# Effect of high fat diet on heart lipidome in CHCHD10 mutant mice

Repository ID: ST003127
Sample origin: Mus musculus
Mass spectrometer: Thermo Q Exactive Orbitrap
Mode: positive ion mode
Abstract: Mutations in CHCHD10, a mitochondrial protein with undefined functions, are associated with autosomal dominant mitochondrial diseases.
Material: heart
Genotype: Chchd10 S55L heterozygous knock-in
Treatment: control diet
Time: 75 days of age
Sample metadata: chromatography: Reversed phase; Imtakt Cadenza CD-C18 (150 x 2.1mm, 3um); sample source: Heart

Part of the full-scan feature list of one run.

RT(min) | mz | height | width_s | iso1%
19.42 | 690.5770 | 7.8e5 | 9 | -
19.44 | 531.4076 | 2.5e6 | 38 | -
19.44 | 895.6912 | 1.8e6 | 9 | 81
19.44 | 786.5411 | 1.1e6 | 9 | -
19.44 | 1147.3257 | 7.1e5 | 7 | -
19.44 | 637.5546 | 6.1e5 | 8 | -
19.47 | 629.5503 | 2.9e6 | 10 | 54
19.47 | 524.5762 | 2.7e6 | 10 | 37
19.47 | 910.6356 | 7.1e5 | 3 | -
19.47 | 802.5721 | 6.8e5 | 8 | -
19.49 | 876.6454 | 1.3e6 | 8 | 87
19.49 | 742.6109 | 1.1e6 | 8 | -
19.49 | 808.5231 | 1.1e6 | 6 | -
19.49 | 532.4110 | 9.5e5 | 13 | -
19.49 | 819.5619 | 6.6e5 | 10 | -
19.49 | 874.6174 | 5.7e5 | 5 | -
19.49 | 686.5580 | 4.8e5 | 5 | -
19.51 | 633.5798 | 8.1e5 | 7 | -
19.53 | 774.6287 | 2.0e6 | 6 | -
19.53 | 639.4962 | 1.3e6 | 5 | 41
19.53 | 714.5868 | 1.3e6 | 7 | -
19.53 | 655.4691 | 1.2e6 | 5 | -
19.53 | 716.5956 | 1.1e6 | 7 | 46
19.53 | 848.2716 | 1.0e6 | 7 | -
19.53 | 850.2695 | 6.9e5 | 6 | -
19.53 | 605.5493 | 5.5e5 | 8 | -
19.55 | 708.5119 | 3.9e6 | 8 | 49
19.55 | 1169.7369 | 3.0e6 | 10 | 59
19.55 | 617.5126 | 2.5e6 | 6 | 50
19.55 | 800.5552 | 2.3e6 | 13 | -
19.55 | 707.4887 | 2.0e6 | 6 | -
19.55 | 940.6681 | 9.4e5 | 5 | -
19.55 | 960.7694 | 7.9e5 | 6 | -
19.55 | 747.6374 | 7.3e5 | 10 | -
19.55 | 740.5605 | 3.3e5 | 5 | -
19.57 | 724.5217 | 3.1e6 | 12 | -
19.57 | 607.3896 | 2.2e6 | 8 | 36
19.57 | 685.4360 | 2.1e6 | 6 | -
19.57 | 722.5297 | 2.1e6 | 6 | -
19.57 | 721.5049 | 1.6e6 | 5 | -
19.57 | 705.5523 | 1.3e6 | 6 | -
19.57 | 339.2887 | 6.2e5 | 6 | -
19.59 | 918.6835 | 2.6e6 | 12 | -
19.59 | 748.5625 | 1.0e6 | 6 | -
19.61 | 490.4251 | 2.7e6 | 10 | 24
19.63 | 919.6868 | 2.7e6 | 8 | -
19.63 | 728.6016 | 1.7e6 | 7 | -
19.63 | 611.5402 | 1.3e6 | 9 | -
19.65 | 473.3982 | 3.4e6 | 13 | 36
19.65 | 827.5744 | 3.3e6 | 24 | -
19.69 | 763.6420 | 9.1e5 | 10 | -
19.70 | 799.6064 | 3.1e6 | 10 | 96
19.70 | 844.6064 | 2.7e6 | 12 | 73
19.70 | 758.6026 | 1.2e6 | 26 | -
19.72 | 828.5714 | 1.9e6 | 6 | -
19.74 | 781.6236 | 3.8e6 | 16 | 54
19.74 | 678.5437 | 1.8e6 | 6 | -
19.74 | 540.5340 | 1.7e6 | 9 | -
19.74 | 889.7325 | 1.2e6 | 10 | -
19.78 | 890.6613 | 1.2e6 | 8 | -
19.80 | 822.6344 | 3.7e6 | 18 | 72
19.80 | 780.5505 | 7.8e5 | 12 | -
19.80 | 773.6242 | 7.0e5 | 13 | -
19.82 | 655.5653 | 2.1e6 | 9 | 46
19.82 | 863.6343 | 1.2e6 | 14 | -
19.82 | 832.6528 | 7.3e5 | 12 | -
19.82 | 474.4025 | 2.4e5 | 10 | -
19.84 | 734.5681 | 1.5e6 | 34 | -
19.84 | 744.5887 | 1.4e6 | 27 | -
19.84 | 721.5933 | 1.1e6 | 13 | -
19.84 | 629.5489 | 5.4e5 | 8 | -
19.86 | 734.6045 | 2.2e6 | 9 | 42
19.86 | 868.6037 | 7.8e5 | 7 | -
19.86 | 846.6654 | 7.5e5 | 16 | -
19.86 | 849.6227 | 6.8e5 | 7 | -
19.86 | 834.5404 | 6.2e5 | 10 | -
19.86 | 313.2733 | 5.5e5 | 7 | -
19.88 | 823.6024 | 2.1e6 | 25 | -
19.88 | 750.5408 | 2.1e6 | 10 | 50
19.88 | 767.5778 | 1.3e6 | 10 | -
19.88 | 842.5630 | 1.0e6 | 6 | -
19.88 | 916.7451 | 9.6e5 | 9 | -
19.88 | 552.5347 | 8.8e5 | 8 | -
19.88 | 641.5134 | 6.2e5 | 7 | -
19.88 | 718.5715 | 4.9e5 | 9 | -
19.90 | 1074.0619 | 4.0e6 | 7 | 60
19.90 | 833.6504 | 3.6e6 | 18 | 51
19.90 | 610.6242 | 3.2e6 | 9 | 44
19.90 | 582.5941 | 1.8e6 | 10 | 48
19.90 | 595.5877 | 1.5e6 | 7 | 25
19.90 | 282.2787 | 1.5e6 | 10 | 12
19.90 | 534.5242 | 1.2e6 | 9 | 42
19.90 | 735.5725 | 9.5e5 | 7 | -
19.90 | 281.2944 | 6.4e5 | 3 | -
19.90 | 860.6125 | 5.6e5 | 14 | 39
19.92 | 1096.0433 | 1.5e6 | 7 | 86
19.92 | 596.6096 | 1.4e6 | 8 | 46
19.92 | 663.4949 | 1.1e6 | 10 | 58
19.92 | 538.3979 | 5.0e5 | 3 | -
19.92 | 851.6716 | 4.8e5 | 6 | -
19.92 | 536.1653 | 4.7e5 | 7 | -
19.92 | 772.5239 | 2.7e5 | 8 | -
19.93 | 581.5723 | 1.8e6 | 9 | -
19.93 | 575.4900 | 1.5e6 | 9 | 44
19.93 | 876.6469 | 7.1e5 | 6 | 64
19.93 | 783.5725 | 6.7e5 | 26 | -
19.93 | 1164.7522 | 5.9e5 | 21 | -
19.93 | 679.4694 | 5.5e5 | 9 | -
19.93 | 969.7358 | 5.0e5 | 7 | -
19.93 | 824.5546 | 4.9e5 | 10 | -
19.93 | 692.6408 | 4.7e5 | 8 | -
19.93 | 848.6130 | 3.9e5 | 20 | -
19.93 | 793.6523 | 3.5e5 | 10 | -
19.95 | 804.5891 | 2.8e6 | 8 | 51
19.95 | 766.5365 | 1.3e6 | 13 | 76
19.95 | 775.6046 | 1.1e6 | 24 | -
19.95 | 835.6020 | 9.1e5 | 41 | -
19.95 | 689.5094 | 7.9e5 | 8 | -
19.95 | 724.5637 | 6.6e5 | 9 | 47
19.95 | 774.5424 | 6.2e5 | 12 | 57
19.97 | 921.5905 | 1.1e6 | 8 | 67
19.97 | 872.6849 | 8.4e5 | 12 | 64
19.97 | 904.6010 | 4.9e5 | 8 | -
19.97 | 584.5608 | 4.5e5 | 9 | -
19.97 | 736.5439 | 3.8e5 | 12 | -
19.97 | 685.4356 | 3.5e5 | 6 | -
19.97 | 866.5836 | 3.3e5 | 9 | -
19.97 | 722.5279 | 2.7e5 | 12 | -
19.97 | 561.5237 | 2.7e5 | 8 | -
19.99 | 895.5735 | 8.5e5 | 9 | 62
19.99 | 830.5639 | 8.2e5 | 7 | 64
19.99 | 622.5398 | 4.8e5 | 7 | -
19.99 | 797.6208 | 4.6e5 | 17 | -
19.99 | 858.6692 | 3.7e5 | 7 | -
19.99 | 1185.7311 | 3.5e5 | 20 | -
19.99 | 997.6836 | 3.3e5 | 6 | -
19.99 | 798.5377 | 3.0e5 | 19 | -
20.01 | 844.6432 | 3.3e6 | 12 | 64
20.01 | 822.5384 | 5.0e5 | 5 | -
20.01 | 520.5082 | 3.1e5 | 9 | -
20.03 | 1155.8005 | 3.2e6 | 8 | 74
20.03 | 578.5502 | 1.8e6 | 9 | 27
20.03 | 742.5359 | 1.7e6 | 8 | 44
20.03 | 560.5396 | 1.4e6 | 9 | -
20.03 | 704.5940 | 7.6e5 | 9 | 46
20.03 | 806.5657 | 6.5e5 | 12 | -
20.03 | 816.5267 | 6.5e5 | 5 | -
20.03 | 1025.7364 | 5.7e5 | 8 | 88
20.03 | 714.5873 | 4.6e5 | 12 | -
20.03 | 741.3887 | 3.0e5 | 7 | -
20.03 | 415.2112 | 2.3e5 | 12 | -
20.05 | 731.5770 | 2.2e6 | 9 | 24
20.05 | 785.5907 | 1.8e6 | 23 | -
20.05 | 1177.7793 | 9.4e5 | 6 | 82
20.05 | 757.6236 | 3.9e5 | 8 | -
20.05 | 731.6078 | 3.8e5 | 14 | -
20.05 | 745.6208 | 2.8e5 | 14 | -
20.05 | 769.6226 | 2.4e5 | 12 | -
20.07 | 874.6674 | 1.1e6 | 9 | 52
20.07 | 561.5426 | 8.7e5 | 8 | -
20.07 | 791.5369 | 8.1e5 | 17 | -
20.07 | 540.5336 | 6.3e5 | 8 | -
20.07 | 579.5333 | 4.8e5 | 7 | 35
20.07 | 710.5697 | 4.1e5 | 7 | 37
20.07 | 730.6094 | 3.6e5 | 15 | -
20.07 | 737.5480 | 2.5e5 | 9 | -
20.09 | 890.6618 | 2.2e6 | 8 | 55
20.09 | 847.6896 | 1.9e6 | 9 | 50
20.09 | 599.5032 | 1.9e6 | 15 | 47
20.09 | 785.5305 | 1.7e6 | 12 | 43
20.09 | 793.6137 | 9.9e5 | 15 | 70
20.11 | 1163.7506 | 9.8e5 | 22 | -
20.11 | 799.5938 | 7.4e5 | 6 | -
20.11 | 1135.7905 | 5.3e5 | 8 | -
20.11 | 833.6718 | 4.9e5 | 7 | -
20.11 | 830.5197 | 4.7e5 | 13 | -
20.11 | 662.9480 | 4.5e5 | 8 | -
20.11 | 655.5655 | 4.4e5 | 7 | -
20.11 | 541.5382 | 4.1e5 | 9 | -
20.11 | 834.7063 | 3.8e5 | 9 | -
20.11 | 715.5894 | 3.6e5 | 12 | -
20.11 | 771.6345 | 3.1e5 | 6 | -
20.13 | 1180.7752 | 9.5e5 | 13 | 63
20.13 | 570.4567 | 3.0e5 | 9 | -
20.13 | 736.5754 | 2.0e5 | 13 | -
20.15 | 784.5251 | 3.8e6 | 12 | -
20.15 | 848.6515 | 2.4e6 | 9 | 61
20.15 | 932.7020 | 7.0e5 | 8 | -
20.15 | 834.5402 | 2.5e5 | 5 | -
20.15 | 690.5417 | 2.4e5 | 5 | -
20.17 | 670.5605 | 6.9e5 | 14 | 51
20.17 | 700.5681 | 6.4e5 | 16 | 64
20.17 | 1134.7879 | 6.1e5 | 9 | -
20.17 | 954.6853 | 4.1e5 | 5 | -
20.17 | 373.3213 | 2.4e5 | 9 | -
20.19 | 337.2731 | 1.9e6 | 13 | 22
20.19 | 716.5578 | 1.3e6 | 9 | 40
20.19 | 767.5781 | 8.6e5 | 13 | 78
20.19 | 878.6612 | 5.8e5 | 15 | 63
20.19 | 551.5505 | 5.1e5 | 6 | -
